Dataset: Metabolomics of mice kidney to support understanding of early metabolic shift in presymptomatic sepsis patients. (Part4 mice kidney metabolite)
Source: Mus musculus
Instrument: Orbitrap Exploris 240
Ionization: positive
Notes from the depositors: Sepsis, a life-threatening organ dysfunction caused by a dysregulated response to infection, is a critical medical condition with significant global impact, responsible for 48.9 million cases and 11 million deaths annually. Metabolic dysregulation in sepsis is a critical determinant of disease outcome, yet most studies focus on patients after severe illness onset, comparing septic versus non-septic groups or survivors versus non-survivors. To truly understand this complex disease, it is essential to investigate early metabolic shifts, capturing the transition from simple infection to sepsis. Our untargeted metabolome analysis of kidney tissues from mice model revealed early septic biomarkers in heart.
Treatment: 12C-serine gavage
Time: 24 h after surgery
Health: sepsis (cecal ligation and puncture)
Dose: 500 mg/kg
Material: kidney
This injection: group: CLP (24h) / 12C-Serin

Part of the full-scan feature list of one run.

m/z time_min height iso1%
148.976 1.02 4.8e5 -
114.988 1.02 4.2e5 13
232.999 1.02 4.1e5 23
68.982 1.02 4.0e5 -
248.901 1.02 3.0e5 -
232.928 1.02 2.8e5 -
151.009 1.02 2.6e5 11
86.009 1.02 2.5e5 -
232.923 1.02 2.5e5 19
89.107 1.03 1.2e6 5
73.084 1.03 3.6e5 -
627.201 1.05 3.4e5 -
133.097 1.06 1.0e6 -
116.071 1.06 9.6e5 -
155.079 1.06 4.6e5 -
115.087 1.06 3.5e5 -
298.187 1.07 1.1e6 10
84.081 1.07 8.1e5 -
304.895 1.07 3.6e5 -
185.069 1.08 1.3e6 -
120.966 1.08 8.4e5 -
300.863 1.08 7.4e5 -
278.881 1.08 7.3e5 -
198.876 1.08 6.2e5 -
182.902 1.08 5.4e5 -
262.907 1.08 5.2e5 -
284.889 1.08 4.7e5 -
320.868 1.08 3.1e5 -
327.010 1.08 3.0e5 -
311.036 1.08 3.0e5 -
212.852 1.10 1.2e6 -
158.922 1.10 9.1e5 -
174.896 1.10 7.3e5 -
84.911 1.10 3.4e5 -
294.855 1.10 2.7e5 -
96.922 1.11 1.6e6 -
114.893 1.11 9.5e5 -
234.145 1.11 5.1e5 -
284.995 1.11 4.9e5 -
204.134 1.11 4.2e5 -
129.102 1.11 2.7e5 -
285.121 1.12 1.8e6 -
263.013 1.12 1.5e6 -
243.109 1.12 1.5e6 9
265.133 1.12 9.0e5 -
278.987 1.12 7.6e5 -
161.128 1.12 6.8e5 -
303.214 1.12 5.9e5 -
261.156 1.12 5.2e5 -
98.984 1.12 5.2e5 -
195.003 1.12 4.6e5 -
434.095 1.12 3.1e5 -
169.986 1.13 1.8e6 -
191.139 1.13 1.5e6 9
309.166 1.13 1.5e6 14
185.960 1.13 1.4e6 -
116.034 1.13 1.1e6 -
163.978 1.13 9.9e5 -
155.043 1.13 9.7e5 -
178.059 1.13 9.2e5 -
213.098 1.13 7.2e5 -
173.021 1.13 5.7e5 -
217.032 1.13 4.3e5 -
194.033 1.13 3.0e5 -
181.071 1.13 2.7e5 -
275.171 1.14 1.1e6 10
87.055 1.14 7.4e5 -
74.024 1.14 7.0e5 -
310.113 1.14 6.2e5 -
95.060 1.14 5.5e5 -
157.074 1.14 5.3e5 -
523.048 1.14 4.9e5 -
206.055 1.14 4.0e5 -
376.051 1.14 3.1e5 -
273.019 1.14 3.0e5 -
127.021 1.14 2.6e5 -
83.060 1.14 2.5e5 -
222.029 1.14 2.5e5 -
212.077 1.14 2.4e5 -
262.140 1.15 5.0e5 -
373.068 1.15 4.9e5 -
193.082 1.15 3.9e5 -
196.968 1.15 3.7e5 -
86.096 1.15 3.3e5 -
282.155 1.15 3.1e5 -
290.100 1.16 7.6e5 -
110.027 1.16 4.3e5 -
220.093 1.16 3.6e5 -
216.063 1.16 3.3e5 -
248.161 1.17 1.2e6 10
279.155 1.17 9.4e5 -
84.044 1.17 7.5e5 -
189.980 1.17 4.6e5 -
270.120 1.17 2.7e5 -
262.151 1.18 1.8e6 -
276.155 1.18 1.3e6 13
257.124 1.18 9.1e5 -
148.080 1.18 8.8e5 -
326.108 1.18 8.1e5 -
250.122 1.18 5.0e5 -
290.087 1.18 4.6e5 -
308.098 1.18 4.5e5 -
101.071 1.18 3.7e5 -
177.087 1.19 3.5e5 -
132.065 1.19 3.0e5 -
237.181 1.20 6.6e5 -
247.058 1.20 4.6e5 -
221.077 1.20 3.4e5 -
204.098 1.20 3.2e5 -
119.118 1.20 3.2e5 -
116.071 1.22 1.6e6 8
158.092 1.22 1.6e6 7
176.116 1.22 1.3e6 -
157.108 1.22 5.6e5 -
280.092 1.22 4.8e5 -
284.135 1.22 3.6e5 -
247.985 1.23 1.1e6 -
154.134 1.23 9.2e5 -
76.076 1.23 8.3e5 -
349.033 1.23 7.4e5 -
109.076 1.23 5.0e5 -
180.087 1.23 4.8e5 -
153.092 1.23 4.5e5 -
140.143 1.23 3.8e5 -
282.118 1.23 3.5e5 -
210.134 1.23 3.1e5 -
191.066 1.23 2.8e5 -
239.150 1.23 2.7e5 -
264.108 1.24 1.1e6 -
232.140 1.24 9.0e5 -
183.086 1.24 8.5e5 -
234.108 1.25 9.2e5 -
160.964 1.25 3.7e5 -
389.132 1.25 2.8e5 -
261.119 1.25 2.7e5 -
176.092 1.25 2.5e5 -
141.999 1.26 8.9e5 -
205.068 1.26 6.7e5 -
90.091 1.26 2.8e5 -
285.119 1.26 2.7e5 -
289.162 1.27 7.2e5 -
122.027 1.27 4.1e5 -
249.072 1.27 3.8e5 -
244.093 1.27 2.7e5 -
205.082 1.28 4.0e5 -
240.054 1.28 2.7e5 -
235.165 1.29 1.3e6 -
203.053 1.29 4.7e5 -
190.107 1.30 3.6e5 -
250.985 1.32 4.2e5 -
323.095 1.32 3.7e5 -
237.181 1.32 3.5e5 -
233.063 1.32 3.2e5 -
254.069 1.32 2.8e5 -
166.053 1.33 1.5e6 -
150.076 1.33 1.3e6 -
244.079 1.33 1.3e6 -
133.050 1.33 7.7e5 -
260.053 1.33 6.6e5 -
194.102 1.33 6.6e5 -
204.098 1.33 5.9e5 -
262.103 1.33 5.9e5 -
176.092 1.33 5.6e5 -
241.130 1.33 5.1e5 -
186.087 1.33 4.8e5 -
220.071 1.33 3.9e5 -
159.077 1.33 3.6e5 -
315.168 1.33 3.5e5 -
117.959 1.34 1.3e6 -
224.993 1.34 8.8e5 -
186.076 1.34 8.2e5 -
139.015 1.34 6.4e5 -
286.961 1.34 6.4e5 -
86.096 1.34 6.2e5 -
222.097 1.34 5.5e5 -
235.092 1.34 5.4e5 -
132.066 1.34 4.6e5 -
852.963 1.34 4.5e5 -
634.996 1.34 4.1e5 -
126.055 1.34 3.7e5 -
169.026 1.34 3.3e5 -
603.011 1.34 3.3e5 -
199.086 1.34 3.3e5 -
138.055 1.34 3.0e5 -
201.087 1.34 3.0e5 -
624.066 1.34 2.6e5 -
146.081 1.34 2.5e5 -
426.985 1.35 8.8e5 -
290.100 1.35 7.8e5 -
262.140 1.36 1.6e6 -
319.161 1.36 8.1e5 -
90.055 1.36 5.8e5 -
276.167 1.37 1.8e6 14
170.092 1.37 1.0e6 -
303.178 1.37 6.3e5 -
69.033 1.37 6.1e5 -
144.102 1.37 6.1e5 -
115.038 1.37 3.1e5 -
291.130 1.38 1.4e6 -
290.146 1.38 7.3e5 -
